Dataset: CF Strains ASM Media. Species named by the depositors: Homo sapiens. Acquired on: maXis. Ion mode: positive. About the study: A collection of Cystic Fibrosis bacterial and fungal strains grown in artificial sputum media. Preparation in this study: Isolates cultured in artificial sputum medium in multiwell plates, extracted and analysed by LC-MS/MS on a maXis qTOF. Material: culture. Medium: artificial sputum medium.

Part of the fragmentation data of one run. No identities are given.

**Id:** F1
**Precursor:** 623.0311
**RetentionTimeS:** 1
Product m/z	Intensity (%)
203.962	9
229.923	9
245.942	9
248.919	10
289.942	14
292.934	9
311.946	9
331.959	7
332.928	8
352.945	10
353.951	7
373.967	12
393.973	13
395.969	13
413.974	18
415.976	27
455.990	15
457.976	8
458.955	9
475.997	21
477.985	22
540.003	53
541.007	13
558.009	17
559.008	9
610.083	9
613.328	9
623.032	100
$$$$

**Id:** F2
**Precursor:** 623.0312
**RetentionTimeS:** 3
Product m/z	Intensity (%)
115.041	16
125.992	11
175.035	16
245.935	13
253.107	18
274.924	17
287.939	16
309.954	11
331.965	12
332.892	16
333.955	20
351.966	30
353.955	11
391.993	16
393.969	22
395.963	12
413.974	20
415.973	24
455.994	11
457.976	12
475.996	33
477.991	32
512.942	16
540.007	100
542.016	11
558.018	32
623.033	77
$$$$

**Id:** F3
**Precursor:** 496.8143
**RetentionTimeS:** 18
Product m/z	Intensity (%)
158.919	15
164.929	26
164.967	15
180.901	100
182.901	6
196.878	6
202.888	6
212.101	6
212.856	5
260.872	5
266.883	15
278.872	7
282.849	21
284.889	5
288.865	11
300.862	40
300.906	7
306.862	5
320.809	13
328.832	8
338.813	5
380.825	6
386.844	6
422.754	8
438.722	6
$$$$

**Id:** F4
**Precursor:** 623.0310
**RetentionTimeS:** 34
Product m/z	Intensity (%)
180.902	12
245.939	13
254.924	12
268.987	9
351.960	10
352.972	10
393.973	43
415.972	22
434.956	10
455.990	14
475.993	9
477.987	37
478.993	13
540.003	100
541.005	22
558.020	41
623.032	89
$$$$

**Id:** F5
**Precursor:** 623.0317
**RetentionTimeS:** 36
Product m/z	Intensity (%)
138.873	15
184.955	16
232.920	15
269.936	13
273.966	18
291.940	12
310.849	16
331.957	13
353.958	13
371.965	12
393.971	10
395.963	11
415.973	18
455.986	11
475.993	25
476.990	16
477.990	68
540.003	100
541.009	14
558.018	57
623.032	67
$$$$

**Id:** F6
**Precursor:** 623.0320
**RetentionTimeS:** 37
Product m/z	Intensity (%)
265.945	17
289.947	21
301.023	15
331.951	23
371.961	12
372.945	15
393.971	10
413.971	11
414.982	18
415.970	18
440.301	18
454.317	14
455.989	20
457.986	14
475.994	9
477.990	25
505.206	14
540.005	89
541.014	15
558.017	30
559.029	10
621.282	11
623.031	100
$$$$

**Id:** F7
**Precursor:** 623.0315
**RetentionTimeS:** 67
Product m/z	Intensity (%)
187.954	18
208.969	16
232.990	15
247.976	14
254.922	14
269.935	17
288.020	15
289.947	23
311.952	26
351.955	15
373.966	23
374.779	14
393.971	18
396.991	16
402.819	15
413.970	20
414.968	20
455.989	35
466.086	15
475.993	20
477.992	22
479.080	21
525.261	15
540.008	81
541.007	14
558.017	36
615.338	15
623.030	100
$$$$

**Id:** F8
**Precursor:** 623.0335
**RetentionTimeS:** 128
Product m/z	Intensity (%)
125.991	29
197.100	17
199.061	22
224.974	15
247.938	16
265.954	18
309.938	16
331.952	33
334.934	15
353.957	19
354.885	16
373.958	17
392.985	15
407.420	16
413.983	22
415.970	19
430.934	16
433.984	15
455.987	30
475.994	19
477.988	58
495.986	18
520.008	16
540.006	100
551.984	19
558.014	29
559.064	14
623.035	62
$$$$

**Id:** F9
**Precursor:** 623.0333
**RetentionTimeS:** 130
Product m/z	Intensity (%)
72.929	13
107.119	16
183.011	17
191.966	13
202.933	14
245.927	13
266.892	15
274.934	30
287.110	15
287.946	15
310.999	14
311.940	15
353.942	14
372.865	13
393.974	18
395.957	16
413.975	20
455.985	17
457.991	14
475.994	31
477.986	45
478.106	15
479.002	16
540.004	100
540.091	14
541.008	17
558.021	52
623.031	60
$$$$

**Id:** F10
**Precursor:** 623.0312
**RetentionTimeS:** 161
Product m/z	Intensity (%)
157.057	21
192.161	19
206.971	26
226.117	21
241.069	24
258.142	19
276.155	20
292.926	22
331.953	25
335.913	19
382.103	20
393.971	25
395.974	18
413.469	21
419.122	19
423.680	21
455.990	38
458.019	19
477.992	20
496.006	26
540.013	57
541.023	20
554.214	22
558.020	37
559.017	47
564.019	22
584.218	23
623.028	100
$$$$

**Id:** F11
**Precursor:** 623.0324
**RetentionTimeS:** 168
Product m/z	Intensity (%)
116.066	26
120.084	28
152.974	26
166.095	25
167.023	23
186.074	27
213.165	30
217.081	27
224.104	23
264.158	33
296.132	26
320.113	27
362.108	23
375.980	26
413.267	24
413.967	26
443.192	28
452.924	23
477.289	26
477.989	50
520.004	29
540.011	93
542.014	38
555.291	23
558.021	30
562.986	37
579.170	23
623.028	100
$$$$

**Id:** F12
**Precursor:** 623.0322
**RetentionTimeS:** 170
Product m/z	Intensity (%)
120.078	28
130.112	26
141.065	27
171.115	30
247.935	28
254.926	32
268.988	27
290.939	29
312.994	31
323.115	28
334.145	31
353.950	33
393.068	28
393.313	30
393.961	41
413.973	37
415.967	36
416.007	26
455.980	37
475.999	31
478.968	26
497.994	32
540.007	100
541.002	28
558.019	75
566.217	33
602.019	48
623.032	94
$$$$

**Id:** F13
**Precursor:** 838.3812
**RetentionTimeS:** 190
Product m/z	Intensity (%)
170.146	13
182.081	19
187.140	18
221.091	13
260.145	11
262.082	10
333.192	11
342.129	57
343.135	11
348.170	10
360.147	10
396.172	12
412.152	10
425.167	13
427.225	16
442.209	12
443.181	35
463.209	14
538.246	14
556.262	16
607.242	12
621.381	11
624.251	100
625.254	51
657.302	18
658.305	10
725.289	15
838.380	32
$$$$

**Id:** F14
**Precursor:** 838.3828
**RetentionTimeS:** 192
Product m/z	Intensity (%)
120.075	15
173.128	13
213.088	24
215.148	16
237.120	12
292.110	13
342.131	36
359.158	13
376.142	12
401.276	15
411.176	16
427.228	20
443.173	24
444.182	15
528.248	12
544.236	13
545.981	15
556.265	13
612.285	13
624.253	100
625.253	36
639.287	12
645.810	13
657.310	15
659.302	13
667.109	12
714.403	13
838.389	52
$$$$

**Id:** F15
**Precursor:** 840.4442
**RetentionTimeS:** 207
Product m/z	Intensity (%)
132.989	9
166.089	8
230.086	8
230.113	10
245.089	12
285.112	9
311.017	11
325.230	11
345.105	9
409.251	16
459.198	10
464.101	9
480.268	10
483.174	13
507.330	12
596.309	12
613.317	100
613.461	10
614.317	52
615.317	14
624.156	9
636.361	20
642.656	9
679.404	9
689.402	9
698.857	10
724.309	10
799.157	10
$$$$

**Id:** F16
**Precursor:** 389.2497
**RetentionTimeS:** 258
Product m/z	Intensity (%)
130.052	20
135.115	9
136.080	11
141.046	10
149.021	19
155.004	11
166.977	11
179.147	15
202.107	10
203.072	14
215.082	7
216.955	10
222.889	9
230.128	7
241.001	7
245.117	8
256.092	10
256.952	8
265.119	10
273.173	9
317.993	14
333.382	13
343.220	9
348.314	12
355.170	10
376.254	9
387.194	8
389.250	100
$$$$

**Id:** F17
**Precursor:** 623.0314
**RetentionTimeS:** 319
Product m/z	Intensity (%)
105.986	22
140.956	19
143.124	18
168.008	18
185.943	17
274.937	24
282.881	17
289.940	18
293.143	21
355.248	17
387.828	20
392.961	17
395.989	15
414.277	18
414.722	17
436.908	17
455.215	15
466.313	19
477.993	44
478.980	16
513.023	20
539.002	16
540.013	58
541.006	17
541.999	18
558.001	28
620.417	18
623.030	100
$$$$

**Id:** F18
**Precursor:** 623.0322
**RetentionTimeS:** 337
Product m/z	Intensity (%)
86.097	26
87.042	29
121.029	25
129.100	23
169.010	28
171.948	24
225.944	22
228.969	23
248.983	23
328.778	24
329.827	23
334.057	23
360.932	24
391.994	25
393.965	29
404.980	24
413.979	32
415.974	29
451.141	25
455.980	33
456.990	26
476.026	23
477.976	23
540.007	62
541.014	23
558.021	38
621.414	100
623.034	92
$$$$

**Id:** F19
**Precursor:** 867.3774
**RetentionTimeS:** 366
Product m/z	Intensity (%)
125.024	5
166.921	3
197.077	4
204.087	4
249.126	4
291.967	3
297.139	4
328.789	3
353.785	3
372.781	4
437.194	14
438.205	5
452.155	4
452.316	3
453.169	100
453.293	3
453.369	4
454.167	32
454.327	4
455.168	19
456.161	6
508.868	4
527.277	3
577.101	3
767.426	3
796.295	3
802.972	3
829.173	3
$$$$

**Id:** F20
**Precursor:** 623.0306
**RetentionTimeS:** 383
Product m/z	Intensity (%)
133.064	18
145.013	19
185.945	16
186.963	21
237.787	19
247.747	18
264.941	18
269.927	18
288.996	22
289.949	21
310.761	18
312.790	24
354.946	24
411.986	18
415.960	16
417.005	16
444.855	18
475.120	16
475.986	18
477.986	21
485.278	16
508.065	16
516.695	17
527.140	17
540.006	100
541.017	24
621.242	18
623.034	89
$$$$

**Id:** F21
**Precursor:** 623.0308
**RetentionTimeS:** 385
Product m/z	Intensity (%)
105.000	14
135.002	14
221.014	15
243.932	16
273.022	20
289.954	21
292.922	14
300.895	15
302.214	16
311.946	14
334.922	20
371.960	38
393.973	31
412.361	17
413.973	23
415.965	16
437.968	14
455.987	28
475.987	26
477.983	20
481.415	15
497.186	20
530.087	15
540.006	100
558.019	22
593.469	15
621.294	18
623.027	74
$$$$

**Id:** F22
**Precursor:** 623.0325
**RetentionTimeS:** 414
Product m/z	Intensity (%)
99.991	36
125.993	32
133.087	45
150.072	32
162.082	38
209.118	37
233.189	29
245.952	32
278.214	28
289.993	31
291.933	28
310.996	33
327.050	32
338.296	37
349.900	36
356.790	30
371.964	31
407.179	31
415.979	30
477.987	56
478.054	39
478.898	30
527.688	29
540.006	69
541.014	55
558.016	42
559.008	31
623.031	100
$$$$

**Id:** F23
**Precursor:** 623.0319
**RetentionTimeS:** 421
Product m/z	Intensity (%)
102.089	38
125.988	34
149.085	37
195.007	37
268.988	43
277.213	38
285.186	44
289.953	33
292.922	35
331.965	38
336.084	35
353.172	43
353.956	43
371.009	32
393.973	48
413.970	37
414.990	34
415.972	71
456.990	32
468.940	44
469.875	33
475.998	79
536.335	39
540.006	64
542.596	47
558.020	53
620.343	35
623.025	100
$$$$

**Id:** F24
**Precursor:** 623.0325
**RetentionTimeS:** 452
Product m/z	Intensity (%)
120.994	23
134.020	19
164.949	18
189.111	22
212.916	19
222.990	20
229.926	20
242.283	21
291.040	22
292.934	17
352.004	22
361.227	17
369.181	16
393.955	16
393.987	35
411.974	19
413.978	16
415.964	41
416.980	20
426.672	17
456.051	22
469.297	18
477.997	64
540.009	64
543.581	19
558.018	31
574.367	17
623.028	100
$$$$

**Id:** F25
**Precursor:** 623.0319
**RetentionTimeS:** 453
Product m/z	Intensity (%)
80.949	52
160.043	30
186.966	37
203.145	33
269.929	39
274.114	33
286.995	44
301.142	48
324.968	32
331.002	33
334.944	43
348.158	41
351.953	34
352.937	31
370.737	45
374.013	45
392.851	41
393.972	39
401.133	39
413.992	30
455.988	32
478.000	72
478.058	43
498.193	44
540.008	100
540.998	32
558.072	32
623.031	93
$$$$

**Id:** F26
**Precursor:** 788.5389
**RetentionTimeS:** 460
Product m/z	Intensity (%)
87.044	10
89.057	10
117.088	11
125.002	11
184.073	100
185.075	7
203.134	9
204.135	8
243.945	9
264.278	12
279.169	9
314.769	10
343.217	8
354.159	8
396.991	7
437.307	8
439.071	8
472.239	8
489.126	11
560.785	8
577.296	9
577.626	12
591.346	10
605.525	9
632.642	9
690.653	9
749.182	11
788.544	8
$$$$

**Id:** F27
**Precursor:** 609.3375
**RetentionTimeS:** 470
Product m/z	Intensity (%)
89.047	12
108.044	8
109.109	9
123.124	9
197.200	9
240.961	8
253.898	10
255.917	7
264.171	8
280.839	7
305.124	10
306.869	9
312.255	10
316.195	13
322.711	8
326.985	7
342.856	6
343.124	7
367.872	7
374.190	7
374.771	8
382.161	9
424.020	7
479.820	7
568.133	9
576.112	8
607.331	7
609.339	100
$$$$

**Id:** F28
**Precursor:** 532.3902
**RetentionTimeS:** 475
Product m/z	Intensity (%)
82.945	21
115.077	23
162.056	16
164.931	22
176.070	19
242.287	16
267.120	13
307.267	17
327.305	20
331.128	19
383.258	20
398.014	21
406.177	14
409.211	17
416.169	13
429.263	22
430.327	16
456.196	16
460.290	18
473.229	17
493.020	20
495.186	17
517.066	16
521.405	16
527.519	15
529.356	16
530.372	18
532.387	100
$$$$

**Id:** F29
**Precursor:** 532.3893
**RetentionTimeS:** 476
Product m/z	Intensity (%)
80.944	31
135.002	48
141.072	48
164.928	31
186.062	30
190.848	34
217.043	32
222.073	38
242.284	46
254.127	34
264.889	36
271.104	44
273.144	33
311.259	45
347.216	23
357.143	29
358.132	17
358.233	49
404.900	29
441.223	35
444.972	30
490.398	40
496.310	28
496.912	28
527.304	25
528.414	32
529.342	28
532.392	100
$$$$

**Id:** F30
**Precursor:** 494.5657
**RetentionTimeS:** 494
Product m/z	Intensity (%)
95.083	12
104.014	11
106.938	10
135.007	11
162.013	8
180.172	11
238.910	8
242.243	6
243.287	11
246.157	7
251.045	30
307.109	31
308.111	20
363.171	28
364.178	16
365.862	12
366.117	7
385.151	9
418.451	13
419.228	10
441.216	8
442.234	8
448.329	7
451.162	7
457.322	14
459.156	9
476.287	12
494.567	100
$$$$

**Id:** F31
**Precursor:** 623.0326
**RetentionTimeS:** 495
Product m/z	Intensity (%)
110.106	21
148.953	23
162.054	29
188.104	30
231.082	23
247.929	22
287.945	20
291.193	20
295.257	27
337.941	25
349.974	19
353.953	21
355.781	25
364.187	20
391.977	29
393.976	25
397.978	27
413.978	32
415.969	28
429.197	21
447.984	19
450.452	25
476.017	22
540.007	100
540.121	24
558.028	31
621.338	20
623.030	94
$$$$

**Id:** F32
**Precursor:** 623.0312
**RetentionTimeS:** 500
Product m/z	Intensity (%)
115.077	24
160.988	24
257.921	23
267.936	23
270.319	20
279.159	23
283.263	23
292.936	22
318.117	20
348.036	23
360.336	28
372.738	23
390.208	23
393.976	54
395.967	28
428.691	22
455.985	20
457.988	24
477.990	41
510.815	27
516.700	20
540.007	100
540.998	39
558.022	33
580.984	23
619.378	22
621.417	23
623.034	54
$$$$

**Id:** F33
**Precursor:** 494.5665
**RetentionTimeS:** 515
Product m/z	Intensity (%)
151.074	14
151.099	10
164.918	11
165.015	12
176.073	9
184.072	11
197.130	12
206.974	14
207.126	8
242.295	13
243.135	8
256.258	8
256.834	18
270.315	23
272.140	12
274.855	8
282.287	10
312.249	9
321.238	8
345.127	12
363.160	9
378.258	15
418.252	13
447.269	10
449.298	15
460.294	8
490.403	8
494.563	100
$$$$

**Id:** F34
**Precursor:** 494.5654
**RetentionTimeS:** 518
Product m/z	Intensity (%)
109.105	10
112.997	12
157.077	7
184.074	6
242.243	8
242.291	10
253.079	8
255.294	9
256.856	8
270.277	7
270.316	12
278.854	6
280.220	13
326.094	9
353.101	6
368.341	8
371.070	9
379.151	9
380.988	12
381.252	9
421.233	6
447.248	7
451.187	10
451.246	7
484.040	11
492.561	7
492.941	7
494.566	100
$$$$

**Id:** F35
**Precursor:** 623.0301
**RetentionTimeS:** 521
Product m/z	Intensity (%)
87.047	31
88.043	20
109.026	23
184.072	28
188.931	23
242.847	21
285.969	29
289.959	25
310.306	24
333.945	39
340.255	26
353.961	20
396.947	22
398.970	19
404.348	22
413.970	19
429.444	19
456.994	21
475.995	54
478.008	23
520.012	20
540.003	51
558.020	23
601.682	20
605.408	30
619.437	22
620.378	26
623.028	100
$$$$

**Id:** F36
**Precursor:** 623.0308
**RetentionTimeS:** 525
Product m/z	Intensity (%)
115.030	33
116.086	39
176.123	41
185.954	42
191.954	39
204.081	36
212.916	43
231.167	38
245.936	46
274.937	42
310.124	33
327.287	68
353.957	47
354.938	37
373.737	40
385.272	33
393.965	48
395.962	42
469.750	43
471.320	39
475.989	66
477.992	44
540.007	100
540.061	39
550.561	35
618.226	35
619.352	34
623.028	72
$$$$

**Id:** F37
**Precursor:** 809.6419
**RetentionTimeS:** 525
Product m/z	Intensity (%)
146.980	8
148.854	8
157.047	11
160.084	8
173.076	8
184.072	100
262.182	9
269.007	10
284.931	8
405.749	8
420.418	8
464.526	9
475.012	8
507.210	8
510.825	8
515.350	9
633.008	9
664.472	9
689.003	8
689.039	8
693.000	9
694.440	9
696.013	8
712.699	9
716.424	8
727.185	11
750.561	9
750.583	8
$$$$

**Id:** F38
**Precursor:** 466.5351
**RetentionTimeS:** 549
Product m/z	Intensity (%)
102.971	10
130.086	12
156.142	8
182.057	9
184.074	7
197.035	7
202.107	12
214.246	9
217.157	9
235.125	9
240.243	14
242.287	10
265.280	6
270.319	8
282.828	7
306.741	6
317.118	9
341.991	6
372.991	7
383.164	10
387.190	8
404.344	11
404.488	9
407.179	15
449.251	16
464.247	7
464.363	6
466.535	100
$$$$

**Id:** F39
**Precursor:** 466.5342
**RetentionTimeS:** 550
Product m/z	Intensity (%)
84.078	11
87.040	9
109.098	10
110.058	12
110.870	7
125.000	8
178.008	11
181.047	7
184.073	9
194.992	8
203.145	7
214.252	7
215.251	6
242.279	8
266.181	12
271.320	7
365.178	6
368.357	6
407.957	9
409.123	9
451.364	5
466.534	100
$$$$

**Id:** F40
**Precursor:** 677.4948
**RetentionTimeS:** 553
Product m/z	Intensity (%)
117.090	14
137.103	19
158.078	22
175.132	14
195.159	12
215.143	21
223.905	17
231.091	15
233.172	15
268.268	24
279.179	16
299.266	21
311.276	16
313.307	14
321.234	13
329.918	13
332.856	14
349.268	18
393.336	12
421.323	15
468.458	18
535.468	100
536.473	22
537.482	55
538.494	26
539.500	19
552.980	15
674.496	13
$$$$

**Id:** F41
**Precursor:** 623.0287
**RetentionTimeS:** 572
Product m/z	Intensity (%)
118.153	53
125.033	40
169.048	52
196.865	42
207.987	45
228.972	43
281.049	33
284.824	35
329.964	39
331.302	33
340.361	35
374.917	42
411.986	37
414.969	70
457.968	100
458.981	37
461.138	42
474.531	34
477.991	52
540.009	59
541.010	58
558.013	35
573.357	43
620.355	54
620.417	33
620.916	35
621.419	54
623.030	91
$$$$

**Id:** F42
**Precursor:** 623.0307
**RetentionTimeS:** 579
Product m/z	Intensity (%)
84.044	30
148.014	26
149.056	24
219.118	25
230.916	25
247.935	29
269.957	26
271.950	26
293.075	30
310.337	26
313.205	28
333.981	28
351.975	27
353.949	23
391.973	26
396.243	26
413.983	24
415.962	28
477.991	33
478.023	41
515.314	25
540.009	100
540.875	25
541.015	33
558.018	24
619.087	26
620.705	25
623.035	65
$$$$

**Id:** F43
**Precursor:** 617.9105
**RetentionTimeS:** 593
Product m/z	Intensity (%)
87.043	45
110.110	46
117.093	43
157.124	42
175.132	39
177.121	40
184.885	39
206.137	63
211.208	40
235.159	61
251.141	52
274.971	47
317.246	40
344.786	50
347.995	34
350.328	40
354.227	34
356.719	53
371.245	81
380.946	47
384.781	45
391.733	34
427.708	49
451.375	100
540.015	36
584.834	41
602.570	35
615.573	77
$$$$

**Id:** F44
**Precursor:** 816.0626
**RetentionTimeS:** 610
Product m/z	Intensity (%)
99.079	6
117.092	12
159.147	7
175.133	9
184.074	100
185.077	18
191.109	7
206.143	7
215.145	14
233.177	13
244.164	12
245.167	7
253.165	7
264.175	8
272.697	6
273.184	8
302.713	7
331.233	6
344.780	7
389.267	7
417.903	8
519.034	8
613.722	7
673.607	10
727.989	7
796.575	7
813.681	16
816.065	17
$$$$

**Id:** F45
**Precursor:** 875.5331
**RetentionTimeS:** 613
Product m/z	Intensity (%)
155.103	7
184.077	5
196.865	6
231.197	8
304.974	6
311.269	5
319.071	5
320.209	5
347.098	6
354.335	6
552.353	5
589.370	5
603.521	6
604.625	5
650.262	5
689.636	11
690.641	10
732.199	5
747.582	6
809.547	5
813.029	6
819.475	6
833.355	5
846.588	5
854.792	5
873.553	37
873.681	6
875.530	100
$$$$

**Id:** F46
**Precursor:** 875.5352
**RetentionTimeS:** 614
Product m/z	Intensity (%)
176.070	9
206.876	9
223.878	10
256.808	10
281.842	9
281.996	9
286.803	9
294.983	9
299.263	9
305.155	10
331.240	11
399.283	10
495.048	10
545.358	9
562.447	8
569.982	13
586.073	10
609.616	10
612.456	10
613.997	9
616.220	8
711.479	10
809.646	10
813.817	11
859.966	9
872.556	8
873.555	100
875.540	68
$$$$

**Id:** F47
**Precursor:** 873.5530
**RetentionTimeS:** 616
Product m/z	Intensity (%)
87.040	31
175.142	12
184.067	14
190.118	13
257.127	10
286.263	12
299.249	14
343.147	11
343.979	12
344.802	10
365.105	10
381.283	13
416.270	13
487.325	12
495.937	14
503.094	11
509.446	13
510.458	16
511.467	11
573.262	10
645.347	14
679.388	12
681.556	10
759.916	12
821.507	10
854.577	12
871.242	12
873.550	100
$$$$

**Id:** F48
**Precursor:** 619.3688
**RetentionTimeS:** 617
Product m/z	Intensity (%)
103.007	23
155.145	21
175.132	20
222.136	21
233.233	25
237.034	23
242.844	24
248.982	29
268.988	26
284.307	33
336.989	23
351.956	20
387.241	25
395.010	28
451.977	21
465.366	22
477.985	33
487.413	20
493.219	23
540.015	40
542.022	21
571.308	22
573.353	24
576.389	20
576.967	23
617.506	25
617.601	22
619.365	100
$$$$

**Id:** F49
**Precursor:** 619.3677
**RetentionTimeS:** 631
Product m/z	Intensity (%)
122.999	17
132.101	17
133.979	20
176.067	19
185.079	16
205.108	18
242.280	20
242.845	16
255.056	20
275.171	20
309.281	16
324.957	16
329.236	18
334.028	15
353.957	26
393.979	16
455.988	15
477.999	16
480.469	19
540.010	38
557.490	18
559.516	54
560.519	35
602.048	18
615.582	20
616.576	18
617.393	22
619.366	100
$$$$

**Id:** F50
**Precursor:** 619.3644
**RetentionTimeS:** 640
Product m/z	Intensity (%)
184.895	32
191.178	20
198.856	23
232.065	24
241.106	21
303.224	26
318.994	23
319.203	28
379.264	29
394.962	21
415.974	22
505.050	25
516.338	23
519.360	25
519.999	23
539.999	22
558.017	46
559.510	41
560.517	20
564.704	23
599.582	22
612.501	20
616.570	44
616.599	32
617.430	34
617.499	21
617.573	22
619.366	100
$$$$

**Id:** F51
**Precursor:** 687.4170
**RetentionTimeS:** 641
Product m/z	Intensity (%)
87.048	11
97.067	12
124.086	15
126.055	14
135.004	10
136.057	12
145.100	12
157.122	13
196.860	11
198.859	11
200.854	10
275.122	11
296.907	17
325.273	13
439.680	13
471.320	14
524.228	12
538.972	10
549.495	12
559.522	11
592.366	13
643.433	16
647.503	10
649.417	10
683.546	9
685.431	13
685.475	16
687.415	100
$$$$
